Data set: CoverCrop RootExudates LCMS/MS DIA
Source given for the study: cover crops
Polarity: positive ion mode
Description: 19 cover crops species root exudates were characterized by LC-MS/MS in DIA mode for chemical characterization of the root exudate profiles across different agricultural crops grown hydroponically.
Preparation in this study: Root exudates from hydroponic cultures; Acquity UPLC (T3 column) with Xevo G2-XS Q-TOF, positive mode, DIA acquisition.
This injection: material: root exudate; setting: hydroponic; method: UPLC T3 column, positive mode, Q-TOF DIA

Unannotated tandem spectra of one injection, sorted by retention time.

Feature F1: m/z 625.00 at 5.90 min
m/z (Th), Height
91.054, 126
105.070, 139
114.092, 536
119.086, 127
128.063, 121
145.101, 123
149.024, 422
207.066, 342
210.148, 165
211.112, 339
228.162, 125
229.047, 254
240.175, 466
244.206, 267
252.175, 262
256.207, 183
265.107, 125
307.194, 230
322.217, 166
395.233, 205
403.100, 371
416.316, 208
428.352, 321
430.368, 999
431.372, 262
464.259, 326
464.759, 120
519.276, 129

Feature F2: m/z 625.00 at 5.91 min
m/z (Th), Height
84.960, 88
114.092, 435
115.055, 90
128.064, 89
149.023, 410
207.065, 318
210.148, 125
211.112, 287
228.163, 116
229.048, 250
240.175, 333
244.206, 219
252.175, 200
254.191, 89
256.206, 160
279.094, 94
307.193, 247
322.217, 197
395.233, 94
403.100, 396
416.316, 90
418.331, 203
428.352, 153
430.368, 999
431.371, 281
464.258, 287
464.761, 114
507.312, 89

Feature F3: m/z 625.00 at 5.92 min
m/z (Th), Height
100.113, 107
105.070, 113
114.092, 505
119.086, 104
121.029, 108
128.063, 112
149.023, 607
207.065, 444
210.148, 164
211.075, 135
211.112, 344
219.174, 102
228.162, 142
229.047, 396
240.175, 316
244.206, 270
252.175, 272
254.190, 111
256.206, 198
307.193, 252
322.217, 203
324.123, 120
403.100, 570
418.331, 373
430.368, 999
431.371, 280
464.258, 283
464.761, 108

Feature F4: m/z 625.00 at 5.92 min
m/z (Th), Height
91.055, 161
105.071, 162
114.092, 764
128.064, 157
149.024, 999
207.066, 760
210.147, 222
211.075, 251
211.112, 481
219.174, 216
228.163, 213
229.048, 653
238.159, 170
240.175, 433
244.207, 391
252.175, 469
254.190, 190
256.205, 302
265.108, 165
307.194, 235
322.216, 183
324.124, 165
403.100, 979
404.102, 187
418.331, 638
430.368, 871
431.371, 209
464.258, 248

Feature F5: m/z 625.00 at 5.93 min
m/z (Th), Height
84.960, 385
91.054, 259
100.112, 246
105.070, 227
112.114, 190
114.091, 974
119.086, 176
121.029, 179
149.024, 999
207.066, 694
210.147, 229
211.076, 272
211.113, 522
219.175, 219
227.109, 183
228.163, 213
229.049, 649
238.160, 180
240.176, 549
244.207, 426
252.175, 461
256.206, 329
279.095, 176
403.101, 955
418.332, 423
430.369, 377
432.385, 289
519.282, 178

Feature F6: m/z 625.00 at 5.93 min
m/z (Th), Height
84.960, 210
91.054, 214
114.091, 999
115.055, 211
128.063, 213
149.024, 982
201.048, 214
207.065, 678
210.148, 297
211.112, 777
227.106, 314
228.163, 303
229.047, 577
238.160, 262
240.175, 710
244.206, 525
252.175, 608
254.191, 267
256.206, 490
279.095, 215
317.184, 394
403.100, 791
418.331, 306
430.367, 323
432.383, 502
486.271, 255
519.278, 278
557.163, 413

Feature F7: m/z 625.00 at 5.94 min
m/z (Th), Height
91.054, 204
114.092, 999
149.023, 749
201.047, 202
207.066, 531
210.148, 262
211.112, 817
227.106, 270
228.162, 242
229.048, 466
238.158, 223
240.175, 693
244.206, 492
252.175, 601
254.190, 304
256.206, 504
268.210, 196
279.094, 218
317.184, 462
338.211, 292
403.100, 642
430.368, 549
432.382, 435
486.272, 219
505.262, 432
507.313, 199
519.277, 299
557.163, 644

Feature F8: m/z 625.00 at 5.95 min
m/z (Th), Height
91.055, 199
100.112, 181
114.092, 999
128.064, 212
149.024, 663
207.065, 459
210.148, 279
211.112, 798
228.161, 229
229.048, 362
240.175, 611
244.206, 495
252.175, 542
254.191, 447
256.207, 512
268.211, 181
317.183, 336
338.211, 288
389.251, 199
403.100, 510
421.306, 185
430.368, 981
431.370, 276
432.382, 252
505.262, 728
519.278, 326
557.163, 869
558.167, 219

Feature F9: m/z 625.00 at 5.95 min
m/z (Th), Height
114.091, 821
115.055, 164
149.023, 588
201.048, 154
207.066, 437
210.150, 184
211.112, 685
228.161, 188
229.047, 346
240.175, 500
244.206, 399
252.175, 454
254.190, 577
256.206, 446
279.094, 170
317.184, 156
338.211, 211
389.250, 216
403.100, 501
430.367, 999
431.371, 253
456.346, 161
505.262, 857
506.266, 170
519.278, 214
519.843, 159
557.161, 662
558.167, 163

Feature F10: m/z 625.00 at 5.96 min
m/z (Th), Height
91.055, 207
100.112, 181
114.091, 924
128.063, 205
149.023, 866
207.065, 638
210.147, 263
211.112, 822
228.160, 218
229.047, 549
240.174, 552
244.206, 512
252.175, 535
254.190, 999
255.193, 206
256.206, 564
258.221, 189
268.211, 185
338.211, 179
389.250, 370
403.100, 820
428.350, 334
430.367, 940
431.371, 259
505.261, 862
506.265, 194
519.279, 193
557.162, 568

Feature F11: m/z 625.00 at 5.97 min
m/z (Th), Height
91.055, 178
114.091, 814
128.064, 166
149.023, 908
201.048, 181
207.065, 667
210.149, 233
211.112, 790
228.160, 155
229.047, 627
240.174, 455
244.206, 518
252.174, 512
254.190, 999
255.194, 197
256.206, 514
258.221, 246
268.212, 162
279.094, 172
389.250, 393
403.100, 892
428.351, 398
430.367, 473
432.383, 221
505.262, 464
507.312, 169
557.163, 238
563.304, 187

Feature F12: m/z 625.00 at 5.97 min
m/z (Th), Height
91.054, 198
100.112, 176
114.092, 874
115.055, 168
149.023, 999
201.047, 187
207.065, 731
210.148, 230
211.112, 912
228.162, 205
229.047, 698
240.174, 528
244.206, 540
252.174, 581
254.191, 910
256.206, 523
258.221, 287
279.094, 174
389.250, 413
403.100, 996
404.104, 169
428.352, 386
430.367, 259
432.382, 356
486.271, 261
505.261, 207
563.303, 288
576.385, 199
